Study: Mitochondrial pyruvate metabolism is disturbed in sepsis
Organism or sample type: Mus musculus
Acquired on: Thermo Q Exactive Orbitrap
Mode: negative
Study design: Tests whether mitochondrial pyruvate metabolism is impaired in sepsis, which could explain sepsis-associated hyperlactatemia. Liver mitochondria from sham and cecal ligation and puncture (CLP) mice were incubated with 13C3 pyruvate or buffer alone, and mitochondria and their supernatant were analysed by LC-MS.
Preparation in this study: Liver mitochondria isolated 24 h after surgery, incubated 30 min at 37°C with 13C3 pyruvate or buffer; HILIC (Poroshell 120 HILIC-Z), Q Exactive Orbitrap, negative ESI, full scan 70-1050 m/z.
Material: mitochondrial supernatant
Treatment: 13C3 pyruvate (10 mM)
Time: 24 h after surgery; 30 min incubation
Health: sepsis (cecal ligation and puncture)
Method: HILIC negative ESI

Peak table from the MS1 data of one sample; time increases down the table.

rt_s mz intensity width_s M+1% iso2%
1692 369.246 4.2e5 18 - -
1692 315.227 3.4e5 17 - -
1692 415.280 3.3e5 11 - -
1693 330.227 3.2e6 18 - -
1693 300.236 8.7e5 16 - -
1693 396.293 4.9e5 44 - -
1693 253.163 4.1e5 13 - -
1694 409.306 8.7e6 11 24 -
1694 335.209 5.0e5 16 - -
1694 328.222 4.1e5 18 - -
1694 449.265 3.5e5 19 - -
1694 320.198 3.8e6 18 17 33
1694 414.369 6.6e5 18 - -
1694 567.438 3.1e5 3 - -
1694 272.222 3.1e5 7 - -
1695 252.160 2.2e6 16 - -
1695 310.237 2.1e6 13 23 -
1695 427.280 2.0e6 21 26 -
1695 368.242 1.6e6 74 - -
1695 316.211 5.0e5 18 - -
1695 405.259 3.9e5 17 - -
1695 260.149 3.4e5 141 - -
1696 142.095 1.0e6 21 - -
1696 437.337 4.2e5 14 - -
1696 284.215 3.7e5 9 - -
1696 372.274 3.6e5 12 - -
1696 323.195 4.8e5 13 - -
1696 344.233 4.0e5 16 - -
1696 282.200 3.9e5 7 - -
1697 279.207 2.1e6 15 17 -
1697 296.222 8.8e5 33 - -
1697 284.214 6.3e5 10 - -
1697 510.464 4.0e5 11 - -
1697 267.178 3.2e5 26 - -
1697 156.103 7.7e6 107 - -
1697 422.301 5.0e5 18 - -
1698 256.191 3.8e5 32 - -
1699 511.375 9.3e5 20 - -
1699 386.253 6.4e5 24 - -
1699 403.235 4.0e5 14 - -
1699 219.050 3.5e5 80 - -
1699 227.212 3.4e5 12 - -
1699 298.237 3.0e5 12 - -
1700 469.328 9.5e5 15 24 -
1700 361.269 6.0e5 14 - -
1700 318.206 3.3e5 36 - -
1701 277.143 3.3e5 16 - -
1701 264.196 2.5e6 18 16 -
1701 313.077 1.6e6 12 - -
1701 463.317 1.5e6 16 29 -
1701 257.211 4.8e5 12 - -
1701 818.587 3.2e5 14 - -
1702 419.104 7.9e5 45 - -
1703 183.139 1.1e6 28 - -
1703 403.295 3.6e5 38 - -
1703 359.082 6.0e5 41 - -
1704 287.233 3.4e5 12 - -
1704 371.326 4.7e6 21 - -
1704 371.253 3.6e6 26 21 -
1704 251.152 6.9e5 15 - -
1704 484.411 5.8e5 14 - -
1704 374.264 3.4e5 24 - -
1705 491.312 3.2e5 67 - -
1705 165.128 3.1e5 11 - -
1705 169.017 1.8e6 302 - -
1705 108.996 1.4e6 97 - -
1705 213.074 3.6e5 99 - -
1707 358.258 3.3e6 21 20 -
1707 314.232 8.1e5 18 - -
1708 128.108 1.8e6 21 - -
1708 222.149 1.0e6 16 - -
1708 72.993 4.1e5 189 - -
1708 123.081 3.8e5 14 - -
1709 425.301 2.9e6 16 26 -
1709 407.290 1.5e6 16 - -
1709 387.240 5.9e5 32 - -
1709 401.256 3.6e5 12 - -
1709 479.385 3.6e5 18 - -
1709 185.154 2.5e6 17 - -
1709 372.329 1.0e6 16 - -
1709 392.363 5.7e5 14 - -
1710 352.266 2.1e6 15 - -
1710 326.242 3.4e5 5 - -
1711 272.222 4.6e5 17 - -
1711 428.312 3.1e5 14 - -
1711 328.239 1.2e6 17 - -
1711 326.221 5.6e5 6 - -
1711 465.296 4.2e5 90 - -
1711 303.191 3.9e5 21 - -
1711 408.293 3.9e5 17 - -
1711 452.385 3.8e5 14 - -
1711 313.220 3.6e5 17 - -
1711 159.066 3.2e5 48 - -
1712 393.274 1.6e6 16 - -
1712 533.432 4.3e5 14 - -
1713 302.188 1.3e6 17 - -
1713 399.241 4.0e5 12 - -
1713 426.321 3.2e5 16 - -
1714 453.296 6.9e5 37 - -
1714 304.185 4.4e5 17 - -
1715 423.285 1.3e6 18 22 -
1715 302.232 1.2e6 18 - -
1715 363.263 1.2e6 16 26 -
1715 352.211 4.5e5 19 - -
1716 233.154 3.8e6 15 16 -
1716 355.294 6.5e5 24 - -
1716 347.204 5.7e5 14 - -
1716 326.222 5.4e5 15 - -
1716 435.322 4.3e5 17 - -
1716 451.317 7.8e5 35 - -
1716 394.278 4.1e5 16 - -
1716 213.074 3.9e5 12 - -
1716 328.190 3.4e5 11 - -
1717 349.284 6.8e5 20 - -
1717 362.195 4.4e5 16 - -
1717 368.152 3.7e5 52 - -
1717 326.242 3.7e5 7 - -
1717 345.229 3.1e5 6 - -
1717 346.200 2.8e6 15 - -
1717 411.285 2.3e6 63 23 -
1717 477.333 1.9e6 17 - -
1717 309.253 8.9e5 20 - -
1717 322.237 8.6e5 47 - -
1717 453.288 4.1e5 13 - -
1717 236.165 3.0e5 28 - -
1718 350.231 1.8e6 19 - -
1719 279.195 8.3e5 11 - -
1719 417.311 4.9e5 13 - -
1719 467.312 4.8e5 109 - -
1719 495.307 3.6e5 48 - -
1720 478.336 6.7e5 13 - -
1720 265.154 5.9e5 9 - -
1720 401.301 6.7e5 16 - -
1720 493.364 4.2e5 26 - -
1720 424.325 3.1e5 11 - -
1721 266.147 9.5e5 11 - -
1722 354.263 1.9e6 16 - -
1722 269.211 1.3e6 32 23 -
1722 295.238 7.1e5 16 - -
1723 311.221 1.0e6 13 - -
1723 110.976 7.7e5 229 - -
1723 335.209 4.4e5 13 - -
1723 347.149 4.2e5 11 - -
1723 423.321 9.7e5 45 - -
1723 96.960 5.6e5 12 - -
1723 461.301 3.4e5 51 - -
1723 389.256 3.2e5 10 - -
1724 299.232 3.1e6 16 17 -
1724 355.266 3.9e5 21 - -
1724 354.282 3.1e5 15 - -
1725 398.290 1.2e6 45 20 -
1725 384.274 9.5e5 28 - -
1725 536.407 3.4e5 19 - -
1725 495.354 3.1e5 8 - -
1726 368.326 4.6e5 14 - -
1726 351.235 4.0e5 14 - -
1726 96.960 3.9e5 12 - -
1727 415.316 1.1e6 32 - -
1727 379.258 7.7e5 47 - -
1727 338.268 6.4e5 64 - -
1727 408.274 6.2e5 16 - -
1727 419.254 6.0e5 16 - -
1727 429.332 5.0e5 18 - -
1727 298.237 3.9e5 22 - -
1728 429.296 1.7e6 20 25 -
1728 370.258 1.3e6 16 - -
1728 457.327 6.3e5 12 - -
1728 333.253 3.0e5 22 - -
1729 436.317 1.5e6 14 30 -
1729 262.180 1.2e6 14 - -
1729 323.269 3.0e5 24 - -
1730 399.285 2.8e6 14 26 -
1730 181.123 3.2e5 39 - -
1730 197.154 1.1e6 32 - -
1730 384.285 6.3e5 22 - -
1730 254.248 5.6e5 12 - -
1730 247.169 5.5e5 18 - -
1730 480.344 5.0e5 18 - -
1730 427.353 3.4e5 14 - -
1730 358.277 3.1e5 12 - -
1730 206.118 3.0e5 10 - -
1731 444.307 1.2e6 19 - -
1731 361.211 5.2e5 14 - -
1731 371.261 3.0e5 7 - -
1731 352.247 3.0e6 20 23 -
1731 313.248 3.6e5 54 - -
1731 397.277 3.5e5 24 - -
1732 297.253 3.0e5 9 - -
1732 453.369 9.3e6 18 - -
1732 393.347 7.3e6 19 24 -
1734 219.050 3.1e5 30 - -
1734 470.396 3.5e5 16 - -
1734 252.196 3.2e5 77 - -
1735 454.372 2.5e6 18 14 -
1735 297.151 9.6e6 14 17 5
1735 364.247 3.8e5 64 - -
1736 429.324 1.1e6 17 - -
1736 310.237 3.1e5 47 - -
1736 439.353 5.1e5 25 - -
1737 295.226 1.0e6 18 - -
1737 424.269 3.3e5 21 - -
1737 277.180 3.3e5 14 - -
1738 241.155 3.0e5 21 - -
1739 392.242 8.2e5 16 - -
1739 206.155 4.4e5 18 - -
1739 459.286 3.5e5 12 - -
1740 212.092 3.2e5 121 - -
1741 271.227 2.2e6 16 17 -
1741 332.221 7.4e5 29 - -
1742 184.061 3.1e5 65 - -
1742 437.337 1.4e6 14 - -
1742 466.364 5.8e5 13 - -
1742 405.274 3.9e5 114 - -
1743 505.327 3.3e5 77 - -
1743 497.322 5.2e5 31 - -
1743 343.294 5.0e5 22 - -
1743 477.296 3.8e5 47 - -
1744 417.274 3.9e5 129 - -
1744 438.341 3.8e5 14 - -
1744 531.344 3.2e5 18 - -
1744 336.300 3.0e5 12 - -
1745 311.269 1.1e6 20 - -
1745 475.317 6.2e5 18 - -
1745 270.170 3.5e5 157 - -
1745 221.154 1.5e6 14 17 -
1745 336.253 1.3e6 56 - -
1746 199.170 2.1e6 16 - -
1746 442.299 4.2e5 18 - -
1747 433.306 2.0e6 13 28 -
1747 346.258 8.9e5 30 25 27
1747 493.328 5.4e5 31 - -
1748 465.333 1.8e6 17 28 -
1748 212.080 3.0e5 6 - -
1749 412.288 3.2e5 17 - -
1750 258.206 5.7e5 14 - -
1750 478.336 3.2e5 25 - -
1750 425.301 9.0e6 14 25 -
1750 234.113 9.0e5 16 - -
1750 458.322 3.7e5 13 - -
1750 311.179 3.1e5 7 - -
1750 508.412 3.1e5 10 - -
1751 441.296 1.6e6 20 - -
1751 401.256 1.0e6 17 24 38
1751 400.305 5.1e5 32 - -
1751 434.301 3.2e5 17 - -
1751 337.256 3.2e5 20 - -
1752 367.295 6.7e5 29 - -
1752 347.232 4.6e5 45 - -
1752 421.342 4.0e5 24 - -
1753 279.162 4.4e5 13 - -
1753 268.227 1.7e6 16 18 -
1754 340.247 9.5e5 17 - -
1754 433.342 3.3e5 15 - -
1755 284.222 5.1e6 15 16 -
1755 330.227 1.7e6 18 17 -
1755 488.349 7.3e5 15 - -
1755 313.237 4.9e5 13 - -
1756 328.247 5.8e6 15 18 -
1756 385.305 1.4e6 16 23 -
1756 213.074 4.2e5 39 - -
1756 424.288 3.0e5 14 - -
1757 371.290 7.8e6 13 22 -
1757 278.223 9.3e5 12 - -
1757 180.176 4.2e5 10 - -
1757 427.280 3.3e6 14 - -
1758 334.237 1.9e6 14 22 -
1758 403.236 4.5e5 12 - -
1758 252.160 2.2e6 14 14 -
1758 99.009 7.0e5 9 - -
1758 325.284 5.3e5 15 - -
1758 400.288 5.0e5 16 - -
1758 494.396 3.7e5 20 - -
1759 354.201 5.7e6 11 7 -
1759 447.322 8.3e5 14 26 -
1759 507.344 3.4e5 84 - -
1760 428.284 7.0e5 16 - -
1760 309.253 4.4e5 18 - -
1760 412.269 1.4e6 16 - -
1761 355.194 1.4e6 10 - -
1761 347.268 4.0e5 16 - -
1762 393.310 4.2e5 35 - -
1762 365.279 2.2e6 36 23 -
1762 494.359 3.5e5 16 - -
1763 436.390 4.4e5 13 - -
1763 355.205 3.6e5 8 - -
1763 413.272 3.0e5 14 - -
1764 99.009 6.9e5 2 - -
1764 491.348 6.0e5 51 - -
1765 386.289 4.4e6 14 23 -
1765 270.206 1.3e6 21 - -
1765 437.106 3.6e5 59 - -
1765 236.129 4.2e5 25 - -
1765 102.056 3.6e5 33 - -
1765 145.014 3.5e5 51 - -
1765 333.253 3.1e5 22 - -
1765 256.191 3.0e5 24 - -
1766 369.274 4.3e6 28 - -
1766 183.139 5.0e5 18 - -
1766 470.359 3.9e5 34 - -
1766 405.251 3.3e5 26 - -
1767 441.332 7.8e5 20 - -
1768 199.170 2.9e6 14 - -
1768 348.252 4.2e5 21 - -
1768 213.074 4.1e5 2 - -
1769 370.277 9.1e5 29 - -
1770 297.242 1.1e6 18 - -
1770 469.328 6.5e5 41 - -
1770 401.337 7.0e5 29 - -
1770 200.173 3.7e5 14 - -
1770 341.315 3.7e5 22 - -
1770 213.074 3.7e5 3 - -
1771 414.332 6.5e5 15 - -
1771 410.290 3.4e5 25 - -
1772 441.252 9.2e6 11 21 2
1772 250.144 4.6e6 13 16 -
1772 357.274 4.3e6 13 21 -
1772 99.009 6.9e5 9 - -
1772 354.310 4.6e5 14 - -
1772 210.149 8.2e6 17 14 -
1772 463.148 3.7e5 99 - -
1773 257.211 3.2e5 14 - -
1773 341.126 1.8e6 55 - -
1773 377.315 4.7e5 14 - -
1773 373.269 4.2e5 77 - -
1773 156.139 4.0e5 15 - -
1773 443.248 3.8e5 10 - -
1774 337.284 1.7e6 16 - -
1774 451.353 8.3e5 27 - -
1774 281.105 3.7e5 46 - -
1774 366.263 7.9e5 22 - -
1774 213.074 3.8e5 6 - -
1774 387.285 3.7e5 25 - -
1775 485.278 5.3e6 12 24 5
1775 449.301 2.0e6 14 29 -
1775 536.407 7.4e5 24 - -
1775 398.309 3.7e5 17 - -
1775 297.253 3.6e5 18 - -
1775 321.309 3.0e5 13 - -
1776 359.253 7.0e5 15 - -
1777 530.308 6.4e5 12 - -
1777 213.074 4.3e5 7 - -
1777 338.288 3.7e5 14 - -
1779 295.201 2.1e6 19 17 -
1779 320.305 1.1e6 17 - -
1779 489.333 3.4e5 128 - -
1779 529.305 2.7e6 11 - -
1779 466.364 4.0e5 14 - -
1780 431.331 3.1e5 13 - -
1780 352.247 1.8e6 14 20 -
1780 573.331 1.4e6 12 - -
1780 421.306 1.0e6 67 25 -
1780 479.385 7.0e5 20 - -
1781 295.226 5.9e5 22 - -
1781 421.378 5.5e5 22 - -
1781 272.222 2.8e6 13 - -
1782 324.253 1.1e6 16 - -
1782 168.176 7.5e5 14 - -
1782 380.326 6.0e5 17 - -
1782 574.335 4.2e5 10 - -
1782 212.080 3.1e5 3 - -
1783 362.253 2.2e6 17 - -
1783 340.247 1.7e6 14 22 -
1783 430.328 1.1e6 34 - -
1783 273.225 4.7e5 12 - -
1783 415.353 4.3e5 17 - -
1783 212.070 4.1e5 11 - -
1783 325.248 3.5e5 29 - -
1784 439.317 1.2e6 37 - -
1784 262.180 7.8e5 18 - -
1784 617.357 7.5e5 11 36 -
1784 661.383 4.7e5 10 - -
1785 205.159 2.1e6 14 17 -
1785 165.041 8.0e5 11 - -
1785 269.186 5.4e5 14 - -
1785 363.256 4.3e5 17 - -
1785 472.411 3.2e5 66 - -
1785 337.248 3.0e5 15 - -
1785 490.364 3.5e5 31 - -
1786 379.295 9.7e5 17 26 -
1786 360.227 7.4e5 13 - -
1786 428.312 3.6e5 13 - -
1786 440.320 3.3e5 25 - -
1786 269.222 3.3e5 22 - -
1787 408.274 3.0e5 16 - -
1787 498.354 4.5e5 20 - -
1788 320.258 3.0e5 12 - -
1789 139.076 2.2e6 16 - -
1789 327.178 5.4e5 13 - -
1789 213.197 5.3e5 20 - -
1789 305.211 3.9e5 18 - -
1789 389.256 1.4e6 13 - -
1789 422.337 5.3e5 20 - -
1789 476.385 3.6e5 13 - -
1790 453.332 2.1e6 14 - -
1790 418.306 4.2e5 12 - -
1790 397.269 3.0e5 32 - -
1791 414.285 9.3e5 18 27 -
1791 482.359 4.7e5 18 - -
1791 435.358 1.1e6 19 26 -
1791 578.490 7.6e5 113 - -
